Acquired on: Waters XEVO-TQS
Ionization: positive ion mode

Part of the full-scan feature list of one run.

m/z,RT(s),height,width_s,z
584.782,452,4.2e7,14,-
584.910,452,4.2e7,12,-
585.038,452,3.9e7,10,-
358.257,452,3.7e7,10,-
540.350,454,7.0e7,16,-
644.387,454,6.8e7,6,-
644.067,454,6.7e7,8,-
644.131,454,6.5e7,8,-
584.398,454,6.5e7,18,-
540.286,454,6.3e7,16,-
540.222,454,6.3e7,16,-
644.259,454,6.1e7,8,-
540.478,454,5.9e7,16,-
540.093,454,5.8e7,16,-
540.158,454,5.8e7,14,-
540.414,454,5.6e7,16,-
584.334,454,5.5e7,20,-
540.606,454,5.4e7,12,-
540.542,454,5.4e7,16,-
540.030,454,5.4e7,14,-
687.858,454,5.3e7,10,-
643.939,454,5.2e7,8,-
584.654,454,4.9e7,24,-
540.670,454,4.9e7,10,-
540.926,454,4.8e7,8,-
540.734,454,4.6e7,12,-
539.966,454,4.3e7,14,-
584.846,454,3.8e7,16,-
643.875,454,3.7e7,8,-
540.798,454,3.5e7,8,-
585.166,454,3.3e7,8,-
539.901,454,3.3e7,10,-
496.301,456,5.2e7,10,-
496.429,456,5.1e7,10,-
496.493,456,5.1e7,10,-
496.365,456,5.0e7,10,-
496.236,456,5.0e7,10,-
496.173,456,4.4e7,10,-
496.108,456,4.3e7,8,-
496.621,456,4.3e7,8,-
